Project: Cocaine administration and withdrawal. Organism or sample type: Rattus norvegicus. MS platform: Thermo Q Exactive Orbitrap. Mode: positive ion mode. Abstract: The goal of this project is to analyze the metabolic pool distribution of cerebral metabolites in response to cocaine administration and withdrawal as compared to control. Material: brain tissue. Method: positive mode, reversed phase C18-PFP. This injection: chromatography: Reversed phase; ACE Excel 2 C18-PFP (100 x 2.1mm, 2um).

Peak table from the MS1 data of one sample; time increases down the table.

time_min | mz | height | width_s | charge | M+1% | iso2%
4.73 | 521.1 | 3.5e4 | 2 | - | - | -
4.73 | 618.5 | 3.4e4 | 2 | - | - | -
4.73 | 995.6 | 3.2e4 | 3 | - | - | -
4.73 | 533.5 | 3.1e4 | 3 | - | - | -
4.73 | 625.9 | 3.0e4 | 3 | - | - | -
4.74 | 998.9 | 7.7e4 | 3 | - | - | -
4.74 | 639.2 | 5.2e4 | 2 | 1 | 30 | -
4.74 | 529.0 | 3.6e4 | 2 | - | - | -
4.74 | 631.5 | 3.3e4 | 2 | - | - | -
4.74 | 188.1 | 3.2e4 | 4 | - | - | -
4.74 | 525.2 | 3.0e4 | 3 | - | - | -
4.74 | 527.7 | 2.9e4 | 2 | - | - | -
4.75 | 639.7 | 6.4e4 | 3 | 1 | 24 | -
4.75 | 647.8 | 5.1e4 | 2 | - | - | -
4.75 | 259.9 | 4.5e4 | 2 | - | - | -
4.75 | 531.0 | 4.0e4 | 2 | - | - | -
4.75 | 539.5 | 3.9e4 | 3 | - | - | -
4.75 | 532.4 | 3.8e4 | 3 | - | - | -
4.75 | 94.3 | 3.7e4 | 5 | - | - | -
4.75 | 630.8 | 3.1e4 | 3 | - | - | -
4.75 | 793.2 | 2.9e4 | 3 | - | - | -
4.75 | 212.5 | 2.9e4 | 5 | - | - | -
4.75 | 542.0 | 2.9e4 | 2 | - | - | -
4.75 | 646.8 | 2.8e4 | 2 | - | - | -
4.75 | 794.4 | 2.4e4 | 2 | - | - | -
4.75 | 162.1 | 2.4e4 | 3 | - | - | -
4.75 | 244.2 | 4.0e4 | 2 | - | - | -
4.75 | 551.2 | 3.6e4 | 2 | - | - | -
4.75 | 548.3 | 2.7e4 | 2 | - | - | -
4.76 | 401.5 | 6.4e4 | 2 | 1 | 33 | -
4.76 | 937.1 | 5.1e4 | 4 | - | - | -
4.76 | 395.5 | 4.3e4 | 2 | - | - | -
4.76 | 397.2 | 4.0e4 | 2 | - | - | -
4.76 | 550.5 | 3.2e4 | 5 | - | - | -
4.76 | 659.9 | 3.1e4 | 1 | - | - | -
4.77 | 379.2 | 5.7e4 | 2 | - | - | -
4.77 | 928.2 | 4.3e4 | 2 | - | - | -
4.77 | 565.0 | 3.2e4 | 3 | - | - | -
4.77 | 179.3 | 2.7e4 | 7 | - | - | -
4.78 | 978.5 | 7.7e4 | 3 | - | - | -
4.78 | 912.8 | 5.6e4 | 2 | - | - | -
4.78 | 833.4 | 2.8e4 | 2 | - | - | -
4.79 | 942.4 | 5.2e4 | 2 | - | - | -
4.79 | 228.3 | 4.7e4 | 3 | - | - | -
4.80 | 981.2 | 1.1e5 | 4 | - | - | -
4.80 | 880.3 | 5.0e4 | 2 | - | - | -
4.81 | 204.4 | 4.0e4 | 3 | - | - | -
4.81 | 847.4 | 8.8e4 | 2 | - | - | -
4.81 | 94.6 | 5.0e4 | 7 | - | - | -
4.81 | 199.8 | 2.9e4 | 5 | - | - | -
4.81 | 447.4 | 2.6e4 | 4 | - | - | -
4.82 | 995.9 | 6.1e4 | 2 | - | - | -
4.82 | 178.9 | 2.8e4 | 3 | - | - | -
4.82 | 409.2 | 2.8e4 | 3 | - | - | -
4.83 | 918.3 | 8.4e4 | 2 | - | - | -
4.83 | 877.3 | 8.0e4 | 3 | - | - | -
4.83 | 980.0 | 7.4e4 | 2 | - | - | -
4.83 | 937.6 | 7.1e4 | 1 | - | - | -
4.83 | 998.7 | 7.1e4 | 4 | - | - | -
4.83 | 902.7 | 6.2e4 | 3 | - | - | -
4.83 | 920.5 | 5.0e4 | 3 | - | - | -
4.83 | 216.7 | 4.2e4 | 3 | - | - | -
4.84 | 954.6 | 1.1e5 | 3 | - | - | -
4.84 | 932.0 | 1.1e5 | 3 | - | - | -
4.84 | 941.1 | 9.8e4 | 2 | - | - | -
4.84 | 860.9 | 7.8e4 | 2 | - | - | -
4.84 | 979.4 | 7.0e4 | 2 | - | - | -
4.84 | 921.4 | 6.9e4 | 3 | - | - | -
4.84 | 935.6 | 6.7e4 | 4 | - | - | -
4.84 | 879.2 | 6.3e4 | 4 | - | - | -
4.84 | 849.5 | 6.2e4 | 3 | - | - | -
4.84 | 963.3 | 5.9e4 | 2 | - | - | -
4.84 | 900.6 | 4.7e4 | 5 | 1 | 23 | -
4.84 | 127.2 | 3.1e4 | 9 | - | - | -
4.84 | 876.4 | 3.0e4 | 3 | - | - | -
4.85 | 975.7 | 1.0e5 | 3 | - | - | -
4.85 | 972.1 | 1.0e5 | 4 | - | - | -
4.85 | 953.1 | 1.0e5 | 3 | - | - | -
4.85 | 912.3 | 7.9e4 | 3 | - | - | -
4.85 | 948.0 | 6.6e4 | 3 | - | - | -
4.85 | 939.6 | 6.4e4 | 3 | - | - | -
4.85 | 894.3 | 5.8e4 | 4 | - | - | -
4.85 | 858.5 | 5.5e4 | 5 | - | - | -
4.85 | 971.2 | 5.2e4 | 4 | - | - | -
4.85 | 898.7 | 3.4e4 | 4 | - | - | -
4.86 | 897.2 | 9.4e4 | 3 | - | - | -
4.86 | 993.6 | 6.2e4 | 2 | - | - | -
4.86 | 926.1 | 5.7e4 | 4 | - | - | -
4.86 | 950.3 | 5.6e4 | 4 | - | - | -
4.86 | 887.2 | 5.0e4 | 4 | - | - | -
4.86 | 890.6 | 4.6e4 | 2 | - | - | -
4.86 | 348.4 | 3.9e4 | 2 | 1 | 25 | -
4.86 | 969.5 | 1.1e5 | 3 | - | - | -
4.86 | 940.5 | 9.9e4 | 3 | - | - | -
4.86 | 827.7 | 7.5e4 | 5 | - | - | -
4.86 | 952.2 | 5.8e4 | 2 | - | - | -
4.86 | 906.9 | 5.2e4 | 8 | - | - | -
4.86 | 86.5 | 3.7e4 | 10 | - | - | -
4.86 | 764.7 | 3.3e4 | 3 | - | - | -
4.86 | 214.2 | 2.5e4 | 3 | - | - | -
4.87 | 803.4 | 1.2e5 | 3 | - | - | -
4.87 | 851.7 | 1.1e5 | 3 | 1 | 78 | -
4.87 | 980.5 | 9.0e4 | 5 | 1 | 84 | -
4.87 | 909.4 | 6.0e4 | 2 | - | - | -
4.87 | 854.9 | 5.8e4 | 3 | - | - | -
4.87 | 964.8 | 5.0e4 | 3 | - | - | -
4.87 | 993.0 | 5.0e4 | 3 | - | - | -
4.87 | 823.9 | 4.6e4 | 4 | - | - | -
4.87 | 865.2 | 3.0e4 | 3 | - | - | -
4.87 | 949.8 | 2.9e4 | 1 | - | - | -
4.87 | 849.9 | 2.6e4 | 2 | - | - | -
4.88 | 878.6 | 1.0e5 | 3 | - | - | -
4.88 | 938.4 | 9.0e4 | 3 | - | - | -
4.88 | 827.0 | 6.8e4 | 2 | - | - | -
4.88 | 974.6 | 6.5e4 | 2 | - | - | -
4.88 | 720.9 | 3.2e4 | 3 | - | - | -
4.88 | 882.4 | 2.6e4 | 3 | - | - | -
4.88 | 449.1 | 2.4e4 | 2 | 1 | 46 | -
4.89 | 937.1 | 8.7e4 | 4 | - | - | -
4.89 | 206.2 | 5.8e4 | 3 | - | - | -
4.89 | 911.0 | 5.8e4 | 2 | - | - | -
4.89 | 928.9 | 5.2e4 | 3 | - | - | -
4.89 | 891.7 | 4.9e4 | 2 | - | - | -
4.89 | 978.3 | 4.3e4 | 3 | - | - | -
4.89 | 207.3 | 2.9e4 | 2 | - | - | -
4.89 | 919.4 | 2.9e4 | 3 | - | - | -
4.89 | 914.0 | 2.8e4 | 6 | - | - | -
4.89 | 498.1 | 2.6e4 | 3 | 1 | 47 | -
4.89 | 794.8 | 3.2e4 | 5 | - | - | -
4.89 | 916.8 | 2.4e4 | 3 | - | - | -
4.90 | 981.9 | 6.1e4 | 2 | - | - | -
4.90 | 781.1 | 5.4e4 | 8 | - | - | -
4.90 | 965.7 | 2.8e4 | 5 | - | - | -
4.90 | 881.9 | 2.6e4 | 5 | - | - | -
4.91 | 198.2 | 1.0e5 | 4 | - | - | -
4.91 | 902.5 | 5.4e4 | 3 | - | - | -
4.91 | 212.3 | 2.8e4 | 7 | - | - | -
4.92 | 279.0 | 4.9e4 | 3 | - | - | -
4.92 | 183.1 | 3.7e4 | 6 | - | - | -
4.92 | 327.1 | 3.4e4 | 2 | - | - | -
4.92 | 403.4 | 3.1e4 | 2 | - | - | -
4.93 | 262.8 | 1.1e5 | 3 | - | - | -
4.93 | 374.2 | 9.8e4 | 2 | - | - | -
4.93 | 936.8 | 6.0e4 | 2 | - | - | -
4.93 | 375.9 | 5.8e4 | 2 | - | - | -
4.93 | 295.0 | 3.4e4 | 4 | - | - | -
4.93 | 971.1 | 3.3e4 | 2 | - | - | -
4.93 | 277.0 | 3.2e4 | 5 | - | - | -
4.93 | 545.4 | 2.9e4 | 3 | - | - | -
4.93 | 345.4 | 2.7e4 | 3 | - | - | -
4.93 | 410.4 | 2.5e4 | 2 | - | - | -
4.93 | 308.0 | 2.4e4 | 3 | - | - | -
4.93 | 298.7 | 2.4e4 | 5 | - | - | -
4.94 | 374.9 | 9.7e4 | 2 | - | - | -
4.94 | 263.0 | 8.5e4 | 3 | - | - | -
4.94 | 293.8 | 8.0e4 | 2 | - | - | -
4.94 | 376.8 | 7.7e4 | 2 | - | - | -
4.94 | 265.0 | 6.7e4 | 3 | - | - | -
4.94 | 270.1 | 5.7e4 | 3 | - | - | -
4.94 | 296.2 | 4.1e4 | 3 | - | - | -
4.94 | 781.8 | 4.1e4 | 4 | - | - | -
4.94 | 973.4 | 4.0e4 | 3 | 1 | 65 | -
4.94 | 389.2 | 3.2e4 | 2 | - | - | -
4.94 | 409.4 | 2.6e4 | 3 | - | - | -
4.94 | 508.3 | 2.6e4 | 2 | - | - | -
4.94 | 310.5 | 2.5e4 | 2 | - | - | -
4.95 | 976.5 | 3.9e4 | 5 | - | - | -
4.95 | 415.2 | 2.9e4 | 2 | - | - | -
4.95 | 969.1 | 3.7e4 | 3 | - | - | -
4.95 | 293.2 | 3.4e4 | 9 | - | - | -
4.95 | 272.2 | 3.0e4 | 2 | - | - | -
4.96 | 870.6 | 5.3e4 | 5 | - | - | -
4.96 | 943.0 | 3.9e4 | 3 | - | - | -
4.96 | 233.5 | 2.8e4 | 6 | - | - | -
4.96 | 823.2 | 2.5e4 | 2 | - | - | -
4.96 | 470.3 | 2.4e4 | 4 | - | - | -
4.97 | 511.4 | 2.8e4 | 4 | - | - | -
4.97 | 972.2 | 2.4e4 | 3 | - | - | -
4.98 | 505.5 | 4.8e4 | 4 | - | - | -
4.98 | 350.2 | 2.5e4 | 6 | - | - | -
4.98 | 194.2 | 4.1e4 | 7 | - | - | -
4.98 | 500.3 | 2.9e4 | 3 | - | - | -
4.99 | 179.2 | 1.2e5 | 2 | - | - | -
4.99 | 467.4 | 8.5e4 | 2 | - | - | -
4.99 | 451.2 | 7.0e4 | 2 | 1 | 31 | -
4.99 | 953.3 | 3.4e4 | 4 | - | - | -
4.99 | 133.2 | 2.7e4 | 19 | - | - | -
4.99 | 950.9 | 2.5e4 | 3 | - | - | -
5.00 | 498.2 | 3.7e4 | 2 | - | - | -
5.00 | 847.4 | 2.5e4 | 4 | - | - | -
5.01 | 197.8 | 3.7e4 | 2 | - | - | -
5.01 | 343.2 | 2.8e4 | 3 | - | - | -
5.01 | 338.2 | 2.5e4 | 2 | - | - | -
5.01 | 249.9 | 4.7e4 | 2 | - | - | -
5.01 | 246.2 | 3.7e4 | 3 | - | - | -
5.02 | 86.6 | 4.3e4 | 3 | - | - | -
5.02 | 304.1 | 3.2e4 | 5 | - | - | -
5.03 | 326.5 | 9.3e4 | 2 | - | - | -
5.03 | 215.2 | 3.8e4 | 2 | - | - | -
5.03 | 269.1 | 3.7e4 | 7 | - | - | -
5.03 | 384.1 | 3.5e4 | 3 | - | - | -
5.03 | 264.0 | 3.4e4 | 2 | - | - | -
5.04 | 232.1 | 4.6e4 | 4 | - | - | -
5.04 | 194.5 | 3.1e4 | 4 | - | - | -
5.04 | 170.2 | 2.7e4 | 13 | - | - | -
5.04 | 237.2 | 2.7e4 | 4 | - | - | -
5.04 | 113.2 | 2.6e4 | 22 | - | - | -
5.04 | 288.1 | 2.5e4 | 6 | - | - | -
5.04 | 258.0 | 7.0e4 | 2 | - | - | -
5.04 | 241.1 | 4.7e4 | 2 | - | - | -
5.04 | 283.1 | 3.5e4 | 2 | - | - | -
5.04 | 351.4 | 2.6e4 | 2 | - | - | -
5.05 | 195.2 | 1.1e5 | 3 | - | - | -
5.05 | 489.2 | 3.2e4 | 3 | - | - | -
5.05 | 484.2 | 3.1e4 | 2 | 1 | 44 | -
5.05 | 254.2 | 2.5e4 | 5 | - | - | -
5.06 | 249.2 | 2.6e4 | 7 | - | - | -
5.07 | 195.9 | 1.0e5 | 17 | - | - | -
5.07 | 239.2 | 9.0e4 | 2 | - | - | -
5.07 | 271.2 | 7.7e4 | 2 | - | - | -
5.07 | 447.0 | 6.1e4 | 2 | 1 | 39 | -
5.07 | 248.1 | 5.8e4 | 2 | - | - | -
5.07 | 558.3 | 4.0e4 | 3 | 1 | 49 | -
5.07 | 272.2 | 3.3e4 | 3 | - | - | -
5.07 | 231.1 | 3.3e4 | 2 | - | - | -
5.07 | 402.4 | 3.1e4 | 4 | - | - | -
5.07 | 526.4 | 2.8e4 | 6 | - | - | -
5.07 | 528.2 | 2.8e4 | 4 | - | - | -
5.07 | 222.2 | 2.5e4 | 8 | - | - | -
5.07 | 233.2 | 5.7e4 | 3 | - | - | -
5.07 | 563.5 | 4.9e4 | 3 | - | - | -
5.07 | 216.2 | 4.9e4 | 8 | - | - | -
5.07 | 533.5 | 3.5e4 | 3 | - | - | -
5.08 | 389.2 | 8.7e4 | 2 | 1 | 26 | -
5.08 | 391.1 | 6.6e4 | 3 | 1 | 31 | -
5.08 | 357.3 | 4.5e4 | 3 | - | - | -
5.08 | 373.3 | 4.1e4 | 3 | - | - | -
5.09 | 339.2 | 8.5e4 | 2 | 1 | 19 | -
5.09 | 299.2 | 5.0e4 | 5 | - | - | -
5.09 | 393.3 | 2.8e4 | 6 | - | - | -
5.09 | 284.2 | 8.7e4 | 3 | - | - | -
5.09 | 519.6 | 5.1e4 | 3 | 1 | 49 | -
5.09 | 400.4 | 4.4e4 | 4 | - | - | -
5.10 | 267.2 | 5.6e4 | 3 | - | - | -
5.10 | 459.3 | 2.6e4 | 4 | - | - | -
5.11 | 545.5 | 1.0e5 | 2 | 1 | 32 | -
5.11 | 245.1 | 7.3e4 | 3 | - | - | -
5.11 | 520.0 | 6.6e4 | 3 | 1 | 37 | -
5.11 | 525.3 | 5.5e4 | 2 | - | - | -
5.11 | 539.4 | 5.4e4 | 1 | - | - | -
5.11 | 523.2 | 5.2e4 | 3 | - | - | -
5.11 | 454.1 | 4.6e4 | 4 | - | - | -
5.11 | 519.1 | 3.0e4 | 6 | - | - | -
5.11 | 503.3 | 2.8e4 | 5 | - | - | -
5.11 | 328.1 | 2.4e4 | 3 | - | - | -
5.12 | 342.9 | 1.2e5 | 2 | - | - | -
5.12 | 347.2 | 8.5e4 | 2 | 1 | 35 | -
5.12 | 426.4 | 6.6e4 | 2 | 1 | 43 | -
5.12 | 570.2 | 6.5e4 | 2 | 1 | 50 | -
5.12 | 720.5 | 2.5e4 | 3 | - | - | -
5.12 | 371.3 | 2.4e4 | 4 | - | - | -
5.12 | 185.3 | 7.5e4 | 10 | - | - | -
5.12 | 296.1 | 5.0e4 | 3 | - | - | -
5.12 | 223.2 | 3.9e4 | 18 | - | - | -
5.12 | 388.4 | 2.9e4 | 2 | - | - | -
5.12 | 412.1 | 2.9e4 | 3 | - | - | -
5.12 | 512.0 | 2.6e4 | 2 | - | - | -
5.13 | 166.1 | 4.3e4 | 10 | - | - | -
5.13 | 276.1 | 4.2e4 | 5 | - | - | -
5.13 | 282.4 | 3.9e4 | 4 | - | - | -
5.13 | 277.1 | 3.8e4 | 6 | - | - | -
5.13 | 232.1 | 3.0e4 | 9 | - | - | -
5.13 | 294.1 | 2.5e4 | 4 | - | - | -
5.14 | 244.1 | 1.1e5 | 3 | - | - | -
5.14 | 251.2 | 6.0e4 | 2 | - | - | -
5.14 | 228.4 | 5.1e4 | 2 | - | - | -
5.14 | 621.5 | 4.0e4 | 3 | 1 | 58 | -
5.14 | 103.2 | 3.6e4 | 20 | - | - | -
5.14 | 275.1 | 2.8e4 | 4 | - | - | -
5.14 | 556.2 | 2.8e4 | 3 | - | - | -
5.14 | 591.5 | 2.7e4 | 1 | 1 | 58 | -
5.15 | 243.2 | 5.8e4 | 4 | - | - | -
5.15 | 888.3 | 2.5e4 | 4 | - | - | -
5.15 | 359.3 | 1.1e5 | 3 | - | - | -
5.15 | 428.4 | 7.6e4 | 2 | - | - | -
5.15 | 225.1 | 6.2e4 | 3 | - | - | -
5.15 | 265.2 | 6.1e4 | 3 | - | - | -
5.15 | 242.3 | 3.6e4 | 7 | - | - | -
5.15 | 596.2 | 2.7e4 | 3 | - | - | -
5.16 | 354.2 | 1.0e5 | 2 | 1 | 35 | -
5.16 | 646.6 | 9.1e4 | 2 | - | - | -
5.16 | 236.2 | 5.2e4 | 2 | - | - | -
5.16 | 259.2 | 4.5e4 | 2 | - | - | -
5.16 | 322.3 | 4.3e4 | 2 | - | - | -
5.16 | 590.0 | 3.8e4 | 2 | - | - | -
5.16 | 648.8 | 3.7e4 | 2 | - | - | -
5.16 | 595.2 | 3.5e4 | 7 | - | - | -
5.16 | 645.5 | 2.9e4 | 6 | - | - | -
5.16 | 508.7 | 2.4e4 | 7 | - | - | -
5.17 | 669.3 | 9.5e4 | 3 | 1 | 44 | 22
5.17 | 345.3 | 5.0e4 | 2 | - | - | -
5.17 | 598.2 | 4.3e4 | 2 | - | - | -
5.17 | 575.2 | 3.4e4 | 3 | 1 | 56 | -
5.17 | 321.2 | 3.1e4 | 9 | - | - | -
5.17 | 375.6 | 2.7e4 | 4 | - | - | -
5.17 | 240.2 | 2.7e4 | 7 | - | - | -
5.17 | 458.0 | 2.6e4 | 3 | - | - | -
5.17 | 515.2 | 2.4e4 | 3 | - | - | -
5.17 | 574.1 | 4.1e4 | 2 | - | - | -
5.17 | 471.4 | 3.6e4 | 2 | - | - | -
5.17 | 376.2 | 3.4e4 | 7 | - | - | -
5.17 | 879.6 | 2.8e4 | 2 | - | - | -
5.17 | 579.4 | 2.4e4 | 6 | 1 | 61 | -
5.18 | 200.8 | 1.1e5 | 14 | - | - | -
5.18 | 297.2 | 8.0e4 | 2 | - | - | -
5.18 | 320.1 | 6.0e4 | 2 | - | - | -
5.18 | 650.3 | 5.4e4 | 3 | - | - | -
5.18 | 626.2 | 3.0e4 | 2 | - | - | -
5.18 | 213.2 | 2.9e4 | 10 | - | - | -
5.19 | 95.6 | 8.1e4 | 5 | - | - | -
5.20 | 235.2 | 1.0e5 | 2 | - | - | -
5.20 | 105.0 | 7.2e4 | 19 | - | - | -
5.20 | 164.3 | 5.4e4 | 17 | - | - | -
5.20 | 617.4 | 4.8e4 | 4 | - | - | -
5.20 | 643.3 | 4.4e4 | 3 | - | - | -
5.20 | 119.1 | 3.7e4 | 12 | - | - | -
5.20 | 674.3 | 3.6e4 | 2 | - | - | -
5.20 | 611.3 | 3.1e4 | 2 | - | - | -
5.20 | 387.3 | 3.0e4 | 3 | - | - | -
5.20 | 680.6 | 2.7e4 | 4 | - | - | -
5.20 | 453.5 | 2.6e4 | 4 | - | - | -
5.20 | 647.5 | 2.6e4 | 2 | - | - | -
5.20 | 382.3 | 2.5e4 | 1 | - | - | -
5.20 | 657.2 | 2.4e4 | 4 | - | - | -
5.20 | 342.0 | 1.2e5 | 2 | - | - | -
5.20 | 456.4 | 9.8e4 | 2 | 1 | 49 | -
5.20 | 343.2 | 5.8e4 | 4 | - | - | -
5.20 | 341.3 | 5.2e4 | 2 | - | - | -
5.20 | 440.4 | 4.3e4 | 3 | - | - | -
5.20 | 202.0 | 3.8e4 | 27 | - | - | -
5.20 | 533.5 | 3.7e4 | 3 | - | - | -
5.20 | 194.2 | 3.3e4 | 5 | - | - | -
5.20 | 431.4 | 3.2e4 | 3 | - | - | -
5.20 | 539.3 | 2.8e4 | 3 | - | - | -
5.20 | 211.2 | 2.7e4 | 16 | - | - | -
5.20 | 432.4 | 2.7e4 | 2 | - | - | -
5.20 | 649.5 | 2.6e4 | 3 | - | - | -
5.20 | 536.0 | 2.6e4 | 4 | - | - | -
5.20 | 344.1 | 2.5e4 | 9 | - | - | -
5.21 | 191.2 | 5.3e4 | 14 | - | - | -
5.21 | 249.2 | 3.9e4 | 4 | - | - | -
5.21 | 533.7 | 3.3e4 | 3 | - | - | -
5.21 | 303.2 | 2.9e4 | 4 | - | - | -
5.22 | 198.1 | 9.7e4 | 11 | - | - | -
5.22 | 167.1 | 7.7e4 | 10 | - | - | -
5.22 | 281.2 | 6.7e4 | 2 | - | - | -
5.22 | 298.1 | 5.6e4 | 4 | - | - | -
5.22 | 423.2 | 4.1e4 | 7 | - | - | -
5.22 | 219.2 | 3.4e4 | 2 | - | - | -
5.22 | 230.1 | 3.4e4 | 4 | - | - | -
5.22 | 101.2 | 1.1e5 | 13 | - | - | -
5.22 | 160.3 | 4.8e4 | 23 | - | - | -
5.22 | 365.2 | 4.5e4 | 2 | 1 | 33 | -
5.22 | 256.2 | 3.9e4 | 5 | - | - | -
5.22 | 590.2 | 3.6e4 | 3 | - | - | -
5.23 | 319.3 | 6.5e4 | 2 | - | - | -
5.23 | 305.3 | 3.1e4 | 6 | - | - | -
5.24 | 737.6 | 3.1e4 | 2 | 1 | 39 | -
5.25 | 268.2 | 6.4e4 | 2 | - | - | -
5.25 | 149.1 | 2.5e4 | 29 | - | - | -
5.26 | 329.4 | 1.1e5 | 2 | - | - | -
5.26 | 289.1 | 1.1e5 | 2 | - | - | -
5.26 | 463.3 | 7.1e4 | 3 | - | - | -
5.26 | 420.1 | 6.9e4 | 2 | - | - | -
5.26 | 445.3 | 5.3e4 | 2 | - | - | -
5.26 | 429.3 | 4.7e4 | 2 | - | - | -
5.26 | 392.3 | 4.2e4 | 2 | - | - | -
5.26 | 422.2 | 3.2e4 | 5 | - | - | -
5.26 | 459.2 | 2.8e4 | 2 | - | - | -
5.26 | 460.4 | 2.8e4 | 4 | - | - | -
5.26 | 446.3 | 2.7e4 | 3 | - | - | -
5.27 | 647.0 | 2.9e4 | 4 | - | - | -
5.27 | 613.0 | 2.7e4 | 4 | - | - | -
5.27 | 419.3 | 2.7e4 | 9 | - | - | -
5.27 | 482.5 | 2.6e4 | 3 | - | - | -
5.27 | 651.1 | 2.6e4 | 3 | - | - | -
5.27 | 288.2 | 6.2e4 | 11 | - | - | -
5.27 | 299.3 | 5.0e4 | 2 | - | - | -
5.27 | 333.3 | 4.4e4 | 4 | - | - | -
5.27 | 654.8 | 4.1e4 | 4 | - | - | -
5.27 | 594.0 | 3.9e4 | 1 | - | - | -
5.27 | 203.1 | 3.7e4 | 8 | - | - | -
5.27 | 372.2 | 3.1e4 | 9 | - | - | -
5.27 | 714.2 | 2.7e4 | 5 | - | - | -
5.28 | 271.2 | 6.8e4 | 2 | - | - | -
5.28 | 795.6 | 3.2e4 | 2 | 1 | 44 | -
5.28 | 558.3 | 2.7e4 | 2 | - | - | -
5.29 | 538.3 | 4.1e4 | 3 | - | - | -
5.29 | 514.1 | 2.7e4 | 3 | - | - | -
5.29 | 399.3 | 4.5e4 | 3 | - | - | -
